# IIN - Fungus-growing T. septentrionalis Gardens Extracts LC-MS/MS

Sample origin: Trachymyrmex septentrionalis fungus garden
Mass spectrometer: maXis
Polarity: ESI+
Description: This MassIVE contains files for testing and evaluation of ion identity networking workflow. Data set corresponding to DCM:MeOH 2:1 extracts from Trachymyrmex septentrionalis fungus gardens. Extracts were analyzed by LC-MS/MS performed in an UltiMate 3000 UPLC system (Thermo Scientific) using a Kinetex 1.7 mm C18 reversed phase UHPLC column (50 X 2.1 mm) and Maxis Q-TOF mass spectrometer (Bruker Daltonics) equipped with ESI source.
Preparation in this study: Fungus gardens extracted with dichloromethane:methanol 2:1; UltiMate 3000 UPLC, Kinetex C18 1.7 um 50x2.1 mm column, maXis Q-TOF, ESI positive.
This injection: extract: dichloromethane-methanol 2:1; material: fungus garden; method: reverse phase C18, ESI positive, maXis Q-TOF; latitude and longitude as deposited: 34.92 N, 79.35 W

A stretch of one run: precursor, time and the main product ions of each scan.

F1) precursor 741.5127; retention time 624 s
- 741.5022 <999>
- 685.4557 <259>
- 686.4163 <78>
- 352.2485 <68>
- 121.0973 <62>
- 192.0789 <60>
- 306.8844 <57>
- 663.4533 <57>
- 349.9083 <57>
- 739.5518 <52>
- 700.9830 <51>
- 198.9743 <48>
- 449.3344 <46>
- 378.9829 <43>

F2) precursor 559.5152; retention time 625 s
- 559.5114 <999>
- 393.1325 <60>
- 215.1023 <49>
- 344.9385 <44>
- 418.1931 <44>
- 474.0581 <42>
- 475.9356 <40>
- 519.0430 <39>
- 536.1928 <37>
- 339.0053 <37>
- 187.1346 <33>
- 458.1902 <31>
- 315.3006 <25>
- 519.2619 <24>

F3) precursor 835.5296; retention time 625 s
- 173.0783 <999>
- 357.0692 <248>
- 686.4506 <177>
- 355.0723 <166>
- 833.1178 <128>
- 769.3063 <116>
- 335.0185 <112>
- 282.0491 <106>
- 615.9767 <103>
- 769.4622 <100>
- 174.0834 <97>
- 223.0642 <97>
- 713.5159 <94>
- 676.5205 <89>

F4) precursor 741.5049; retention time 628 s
- 741.5046 <999>
- 685.4436 <20>
- 194.9986 <18>
- 115.9575 <17>
- 515.5115 <15>
- 251.0100 <14>
- 329.1955 <14>
- 132.9857 <13>
- 133.9713 <13>
- 679.0468 <13>
- 326.2035 <12>
- 727.8644 <12>
- 555.3401 <11>
- 214.0804 <11>

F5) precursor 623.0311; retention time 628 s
- 623.0333 <999>
- 540.0084 <662>
- 477.9906 <348>
- 455.9921 <223>
- 558.0136 <201>
- 541.0013 <151>
- 291.9422 <150>
- 391.9703 <125>
- 475.9882 <98>
- 289.9423 <86>
- 331.9497 <86>
- 393.9752 <78>
- 351.9619 <77>
- 395.9668 <72>

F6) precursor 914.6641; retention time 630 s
- 914.6711 <999>
- 912.6641 <340>
- 203.0487 <198>
- 634.4225 <162>
- 203.0097 <158>
- 763.8821 <154>
- 833.0313 <149>
- 324.9582 <143>
- 910.5751 <143>
- 912.8185 <143>
- 858.6209 <141>
- 433.2333 <126>
- 213.0224 <122>
- 315.9429 <120>

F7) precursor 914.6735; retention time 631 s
- 914.6664 <999>
- 699.4506 <180>
- 912.6514 <176>
- 168.0871 <157>
- 538.3496 <157>
- 679.0161 <149>
- 342.8890 <145>
- 309.0999 <144>
- 349.1281 <144>
- 376.9807 <138>
- 421.2376 <138>
- 140.9554 <136>
- 216.9301 <122>
- 590.4641 <122>

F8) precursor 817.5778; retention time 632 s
- 817.5765 <999>
- 337.1122 <181>
- 167.0525 <151>
- 632.9837 <144>
- 699.7780 <141>
- 707.5101 <133>
- 749.2490 <130>
- 705.4629 <129>
- 749.1042 <127>
- 423.1272 <124>
- 775.0582 <116>
- 129.9836 <107>
- 195.1018 <107>
- 317.1688 <106>

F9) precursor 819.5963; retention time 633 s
- 819.5891 <999>
- 817.5850 <492>
- 705.4279 <267>
- 707.4344 <177>
- 475.2751 <155>
- 334.2067 <146>
- 704.5312 <137>
- 454.0991 <134>
- 242.9268 <133>
- 191.1366 <130>
- 816.5546 <130>
- 117.0786 <116>
- 313.0850 <110>
- 536.9290 <110>

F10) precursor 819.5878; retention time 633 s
- 819.5759 <999>
- 817.5577 <206>
- 707.4562 <148>
- 705.4567 <134>
- 706.4619 <62>
- 685.4104 <60>
- 279.1452 <57>
- 575.3477 <57>
- 337.0746 <48>
- 564.2674 <47>
- 645.4644 <46>
- 336.1496 <45>
- 596.3616 <45>
- 339.0865 <42>

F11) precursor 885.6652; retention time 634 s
- 820.5979 <999>
- 819.6238 <580>
- 819.5804 <569>
- 685.4506 <536>
- 643.4570 <519>
- 882.6635 <513>
- 338.9921 <508>
- 561.8920 <508>
- 195.0985 <474>
- 547.2164 <424>
- 317.2072 <418>
- 119.9521 <413>
- 420.0791 <407>
- 773.5153 <363>

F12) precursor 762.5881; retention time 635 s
- 762.5895 <999>
- 606.4803 <586>
- 651.4623 <294>
- 494.3357 <224>
- 722.9523 <220>
- 749.7804 <202>
- 593.0057 <201>
- 302.0999 <193>
- 495.3210 <191>
- 235.1428 <185>
- 652.4312 <181>
- 607.4798 <180>
- 229.1473 <170>
- 308.1495 <168>

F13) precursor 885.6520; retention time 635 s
- 885.6498 <999>
- 818.6374 <150>
- 249.9099 <144>
- 819.6165 <139>
- 232.1194 <133>
- 662.1080 <131>
- 192.9971 <130>
- 269.9492 <130>
- 817.5932 <126>
- 309.2231 <124>
- 541.2220 <121>
- 560.3322 <121>
- 538.9670 <117>
- 773.5156 <117>

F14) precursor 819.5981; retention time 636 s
- 819.5913 <999>
- 817.5742 <201>
- 707.4768 <198>
- 685.4453 <112>
- 587.5403 <89>
- 817.6655 <88>
- 496.9373 <82>
- 158.9577 <81>
- 706.4250 <76>
- 226.9553 <71>
- 295.0736 <68>
- 731.3855 <66>
- 708.4842 <66>
- 510.9142 <64>

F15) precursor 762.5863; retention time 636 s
- 762.5850 <999>
- 226.9565 <193>
- 606.4678 <189>
- 380.2117 <184>
- 495.3658 <168>
- 538.3354 <157>
- 188.0358 <153>
- 360.9780 <150>
- 420.9954 <150>
- 362.1849 <144>
- 318.1350 <130>
- 605.4581 <125>
- 494.3682 <119>
- 577.2953 <119>

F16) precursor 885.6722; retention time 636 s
- 885.6616 <999>
- 245.0369 <169>
- 433.0161 <156>
- 598.8710 <138>
- 223.0271 <128>
- 819.6142 <127>
- 453.1533 <125>
- 268.9570 <120>
- 779.1484 <107>
- 373.2000 <106>
- 820.3973 <106>
- 226.9395 <99>
- 348.1036 <99>
- 520.3377 <94>

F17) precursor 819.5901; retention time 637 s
- 819.6007 <999>
- 707.4536 <213>
- 817.5819 <162>
- 651.4094 <131>
- 713.9824 <118>
- 389.2682 <108>
- 359.1414 <106>
- 191.0275 <99>
- 160.9677 <96>
- 655.2266 <88>
- 445.2241 <84>
- 681.2508 <84>
- 311.1844 <80>
- 397.0121 <78>

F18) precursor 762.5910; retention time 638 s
- 762.5872 <999>
- 650.4637 <345>
- 604.4460 <260>
- 448.3337 <194>
- 308.1584 <154>
- 101.0701 <142>
- 732.0300 <121>
- 382.2262 <115>
- 606.4807 <113>
- 392.2771 <110>
- 181.1246 <108>
- 550.4082 <106>
- 191.1089 <102>
- 555.0087 <102>

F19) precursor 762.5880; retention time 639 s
- 762.5815 <999>
- 494.3487 <145>
- 650.4586 <129>
- 280.1653 <100>
- 606.4806 <96>
- 651.4644 <92>
- 189.1177 <73>
- 520.3299 <70>
- 495.3261 <69>
- 408.2012 <68>
- 288.1025 <67>
- 607.4703 <62>
- 504.3950 <61>
- 217.1209 <61>

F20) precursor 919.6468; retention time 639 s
- 919.6513 <999>
- 917.6077 <306>
- 311.1056 <292>
- 259.1123 <150>
- 351.1442 <144>
- 860.6083 <144>
- 406.3281 <136>
- 227.9441 <132>
- 448.1889 <130>
- 200.9495 <129>
- 445.8677 <129>
- 349.0848 <126>
- 129.9854 <125>
- 226.9504 <120>

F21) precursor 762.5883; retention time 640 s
- 762.5919 <999>
- 650.4724 <618>
- 494.3544 <434>
- 538.3376 <204>
- 606.4545 <199>
- 448.3354 <192>
- 306.1404 <171>
- 539.3406 <157>
- 495.3525 <155>
- 392.2878 <151>
- 758.3183 <146>
- 336.2155 <142>
- 249.1895 <138>
- 330.1486 <135>

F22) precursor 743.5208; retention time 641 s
- 743.5253 <999>
- 741.4935 <309>
- 352.2490 <115>
- 115.9586 <114>
- 659.4133 <103>
- 241.0688 <94>
- 563.0352 <94>
- 677.9120 <94>
- 452.3687 <90>
- 322.9660 <85>
- 604.9523 <80>
- 741.5464 <79>
- 203.0065 <74>
- 676.9941 <73>

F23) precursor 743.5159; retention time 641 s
- 743.5186 <999>
- 741.5143 <440>
- 174.9822 <216>
- 483.3598 <206>
- 740.4310 <167>
- 226.9266 <165>
- 429.7833 <163>
- 404.9779 <152>
- 575.4183 <135>
- 658.9667 <133>
- 132.9669 <131>
- 741.1083 <124>
- 158.9636 <122>
- 218.0497 <122>

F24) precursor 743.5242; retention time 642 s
- 743.5166 <999>
- 741.5009 <987>
- 261.1909 <206>
- 702.9971 <187>
- 350.0036 <176>
- 687.4689 <173>
- 380.1119 <157>
- 198.9654 <155>
- 404.9848 <155>
- 282.1144 <126>
- 423.1253 <122>
- 318.0074 <120>
- 259.0151 <119>
- 741.5801 <115>

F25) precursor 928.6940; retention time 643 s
- 928.6818 <999>
- 306.1672 <180>
- 226.9562 <168>
- 886.9899 <162>
- 323.1070 <150>
- 197.9649 <119>
- 863.2966 <119>
- 301.2000 <114>
- 726.8672 <114>
- 926.6913 <105>
- 346.8710 <101>
- 655.2465 <99>
- 381.1801 <97>
- 475.2829 <97>

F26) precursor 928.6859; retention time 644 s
- 928.6829 <999>
- 926.6577 <307>
- 362.1646 <215>
- 273.1083 <139>
- 352.9792 <135>
- 147.9873 <130>
- 356.0737 <122>
- 663.0920 <119>
- 317.1774 <117>
- 207.0670 <110>
- 240.9769 <97>
- 641.0564 <95>
- 868.6704 <95>
- 818.5732 <93>

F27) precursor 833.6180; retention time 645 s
- 833.6118 <999>
- 831.5959 <577>
- 355.0679 <503>
- 429.0873 <301>
- 231.2012 <192>
- 422.0806 <178>
- 191.1301 <177>
- 301.0501 <160>
- 356.0728 <157>
- 297.0627 <154>
- 243.0480 <150>
- 361.2694 <150>
- 431.0963 <150>
- 774.5884 <144>

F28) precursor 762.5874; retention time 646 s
- 762.5935 <999>
- 650.4595 <287>
- 651.4617 <169>
- 606.4680 <139>
- 306.1303 <126>
- 538.3358 <121>
- 494.3531 <116>
- 418.2589 <78>
- 652.4807 <69>
- 408.1974 <67>
- 520.3345 <61>
- 492.3302 <49>
- 362.1975 <47>
- 448.3445 <46>

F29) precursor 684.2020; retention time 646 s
- 359.0279 <999>
- 355.0683 <948>
- 429.0904 <907>
- 341.0182 <870>
- 281.0536 <566>
- 225.0440 <427>
- 360.0282 <416>
- 343.0128 <408>
- 149.0438 <311>
- 223.0697 <304>
- 342.0162 <297>
- 147.0672 <286>
- 239.0960 <259>
- 221.0804 <257>

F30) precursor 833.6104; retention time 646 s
- 833.6107 <999>
- 831.6067 <632>
- 355.0675 <433>
- 267.0846 <344>
- 285.0932 <252>
- 281.0496 <234>
- 299.0634 <198>
- 286.0133 <142>
- 391.2823 <140>
- 357.0556 <132>
- 415.0388 <130>
- 720.4945 <124>
- 195.0968 <120>
- 429.0913 <119>
